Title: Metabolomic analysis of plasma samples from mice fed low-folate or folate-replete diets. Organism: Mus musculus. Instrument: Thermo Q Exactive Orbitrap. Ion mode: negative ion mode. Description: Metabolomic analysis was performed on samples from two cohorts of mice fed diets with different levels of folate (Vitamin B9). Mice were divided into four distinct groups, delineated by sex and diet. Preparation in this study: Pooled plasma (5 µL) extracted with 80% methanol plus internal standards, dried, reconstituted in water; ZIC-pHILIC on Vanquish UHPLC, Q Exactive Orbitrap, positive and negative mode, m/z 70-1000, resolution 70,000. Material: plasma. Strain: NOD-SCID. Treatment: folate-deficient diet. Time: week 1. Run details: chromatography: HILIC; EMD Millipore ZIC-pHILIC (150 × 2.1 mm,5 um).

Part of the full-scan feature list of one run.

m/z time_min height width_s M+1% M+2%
225.100 9.67 2.1e5 11 11 -
239.141 9.67 1.3e5 195 - -
145.051 9.67 1.3e5 15 - -
162.049 9.67 1.2e5 11 - -
99.045 9.67 7.8e4 14 - -
144.067 9.67 6.9e4 14 - -
216.811 9.67 6.5e4 20 - -
214.833 9.69 2.5e5 99 - -
265.020 9.69 7.1e4 11 - -
301.060 9.69 5.4e4 14 - -
321.131 9.69 5.2e4 13 - -
155.083 9.69 3.9e4 38 - -
319.028 9.70 9.5e4 16 - -
166.030 9.70 9.0e4 11 - -
898.414 9.70 6.6e4 22 - -
162.961 9.70 4.9e4 9 - -
220.937 9.70 3.3e4 16 - -
324.094 9.72 3.7e5 12 11 -
897.913 9.72 2.1e5 16 15 -
239.066 9.72 8.4e4 8 - -
199.073 9.72 7.4e4 9 - -
161.057 9.72 5.8e4 15 - -
122.968 9.72 5.0e4 15 - -
206.047 9.72 3.9e4 18 - -
251.032 9.74 2.3e5 8 - -
272.087 9.74 1.1e5 8 - -
204.052 9.74 1.1e5 8 - -
288.909 9.74 8.2e4 19 - -
261.073 9.74 8.0e4 11 - -
86.025 9.74 7.3e4 15 - -
193.036 9.74 6.8e4 21 - -
155.947 9.74 6.2e4 21 - -
907.900 9.74 5.5e4 18 - -
243.063 9.74 4.8e4 16 - -
194.940 9.74 4.0e4 12 - -
281.088 9.74 3.4e4 7 - -
896.910 9.76 3.9e5 18 83 -
210.932 9.76 1.7e5 22 - -
329.031 9.76 1.2e5 12 - -
238.109 9.76 1.1e5 247 - -
72.009 9.76 5.5e4 8 - -
895.595 9.76 5.2e4 41 - -
209.935 9.76 5.0e4 16 - -
268.902 9.76 4.8e4 20 - -
144.016 9.76 4.7e4 11 - -
287.912 9.76 4.3e4 18 - -
310.130 9.76 3.6e4 68 - -
231.982 9.76 3.4e4 8 - -
231.060 9.78 3.8e5 7 9 -
265.083 9.78 1.9e5 11 - -
286.912 9.78 1.8e5 19 - -
235.067 9.78 1.6e5 7 - -
79.957 9.78 9.6e4 8 - -
233.925 9.78 8.8e4 15 - -
175.062 9.78 7.5e4 14 - -
279.998 9.78 5.6e4 8 - -
446.153 9.78 5.5e4 8 - -
253.042 9.78 5.4e4 5 - -
308.043 9.78 5.4e4 8 - -
255.040 9.78 3.9e4 8 - -
323.063 9.78 3.6e4 31 - -
74.025 9.80 4.0e5 11 - -
282.008 9.80 1.8e5 8 - -
355.979 9.80 1.7e5 8 - -
288.106 9.80 1.5e5 8 - -
77.029 9.80 8.9e4 9 - -
597.602 9.80 8.8e4 20 77 -
189.041 9.80 8.4e4 14 - -
144.028 9.80 7.3e4 9 - -
279.000 9.80 7.2e4 8 - -
234.922 9.80 7.2e4 11 - -
337.968 9.80 6.7e4 8 - -
238.040 9.80 6.5e4 8 - -
337.079 9.80 6.3e4 16 - -
236.106 9.80 5.6e4 39 - -
236.031 9.80 5.3e4 9 - -
219.993 9.80 5.3e4 12 - -
182.013 9.80 4.8e4 7 - -
145.992 9.80 4.7e4 7 - -
292.085 9.80 3.3e4 11 - -
187.098 9.80 3.2e4 87 - -
139.007 9.82 3.0e5 25 - -
388.015 9.82 6.7e4 7 - -
272.884 9.82 6.2e4 21 - -
284.991 9.82 4.1e4 12 - -
465.992 9.82 4.1e4 7 - -
208.010 9.82 3.9e4 8 - -
194.906 9.84 2.0e5 50 - -
301.114 9.84 1.0e5 8 - -
340.068 9.84 8.9e4 14 34 -
273.071 9.84 5.7e4 6 - -
302.056 9.84 4.2e4 8 - -
195.906 9.84 3.8e4 40 - -
279.085 9.84 3.2e4 5 - -
382.101 9.86 1.6e5 9 22 -
397.989 9.86 1.0e5 12 - -
329.125 9.86 9.1e4 63 - -
293.043 9.86 7.0e4 9 - -
265.148 9.86 6.5e4 20 - -
404.003 9.86 5.1e4 12 - -
205.072 9.86 5.0e4 53 - -
389.145 9.86 4.9e4 6 - -
488.163 9.86 4.2e4 9 - -
184.962 9.86 3.8e4 47 - -
857.524 9.86 3.2e4 7 - -
299.104 9.88 1.3e5 12 - -
191.057 9.88 9.6e4 68 - -
140.072 9.88 9.3e4 74 - -
260.078 9.88 6.9e4 9 - -
326.026 9.88 5.9e4 9 - -
299.057 9.88 5.3e4 7 - -
131.077 9.88 4.9e4 11 - -
280.237 9.88 4.5e4 52 - -
199.098 9.88 3.9e4 76 - -
354.153 9.88 3.9e4 14 - -
556.168 9.88 3.6e4 14 - -
110.985 9.88 3.4e4 5 - -
168.028 9.90 3.0e5 13 - -
107.067 9.90 1.9e5 11 - -
321.096 9.90 1.3e5 8 - -
320.012 9.90 7.4e4 11 - -
151.063 9.90 7.4e4 11 - -
343.078 9.90 5.3e4 8 - -
337.063 9.90 4.7e4 6 - -
208.021 9.90 4.3e4 14 - -
184.002 9.90 3.4e4 9 - -
151.057 9.92 4.2e5 9 - -
343.124 9.92 4.2e5 8 9 -
102.056 9.92 3.1e5 11 - -
349.138 9.92 2.8e5 8 - -
365.106 9.92 2.0e5 8 - -
129.033 9.92 1.8e5 9 - -
371.120 9.92 1.2e5 9 - -
315.082 9.92 1.2e5 8 - -
132.080 9.92 9.3e4 11 - -
309.081 9.92 8.6e4 20 - -
327.109 9.92 5.5e4 11 - -
133.046 9.92 5.0e4 9 - -
217.072 9.92 4.7e4 95 - -
363.148 9.92 4.1e4 8 - -
411.127 9.92 4.1e4 9 - -
327.156 9.92 4.0e4 7 - -
277.145 9.92 3.8e4 68 - -
225.008 9.92 3.8e4 25 - -
365.059 9.92 3.6e4 8 - -
216.052 9.92 3.5e4 11 - -
348.055 9.94 3.2e5 13 13 -
568.246 9.94 1.0e5 7 - -
516.205 9.94 6.6e4 12 - -
343.112 9.94 6.4e4 8 - -
387.141 9.94 6.3e4 8 - -
562.185 9.94 4.8e4 8 - -
582.255 9.94 4.7e4 8 - -
214.035 9.94 4.6e4 12 - -
88.004 9.94 4.6e4 36 - -
127.040 9.94 4.1e4 72 - -
381.080 9.94 3.8e4 7 - -
155.035 9.94 3.6e4 16 - -
203.068 9.94 3.3e4 12 - -
132.030 9.96 3.1e5 4 - -
212.835 9.96 2.5e5 92 - -
385.177 9.96 1.8e5 11 19 -
321.086 9.96 1.4e5 14 - -
157.062 9.96 1.2e5 11 - -
175.086 9.96 8.7e4 11 - -
426.032 9.96 8.5e4 11 - -
156.031 9.96 8.3e4 13 - -
321.142 9.96 6.7e4 8 - -
408.021 9.96 6.1e4 11 - -
214.069 9.96 5.3e4 11 - -
546.250 9.96 4.3e4 6 - -
117.056 9.96 3.7e4 90 - -
182.059 9.96 3.2e4 15 - -
306.077 9.98 2.7e5 37 15 -
177.041 9.98 2.1e5 13 - -
185.057 9.98 9.2e4 11 - -
212.045 9.98 9.0e4 13 - -
356.040 9.98 6.4e4 9 - -
268.050 9.98 4.7e4 14 - -
131.043 9.98 4.1e4 9 - -
178.060 9.98 4.1e4 11 - -
269.076 9.98 4.0e4 9 - -
252.019 9.98 3.5e4 15 - -
283.105 10.00 2.6e5 9 11 -
267.072 10.00 1.1e5 13 - -
393.149 10.00 1.1e5 9 - -
307.115 10.00 7.4e4 12 - -
166.994 10.00 7.1e4 109 - -
239.116 10.00 5.7e4 7 - -
230.046 10.00 5.1e4 12 - -
254.061 10.00 3.3e4 11 - -
300.050 10.02 3.3e5 9 9 -
236.063 10.02 1.8e5 14 - -
302.035 10.02 5.2e4 15 - -
363.133 10.02 5.1e4 7 - -
357.140 10.02 4.9e4 7 - -
175.038 10.02 4.9e4 9 - -
174.049 10.02 4.5e4 6 - -
144.111 10.02 3.7e4 45 - -
142.051 10.04 1.6e5 12 - -
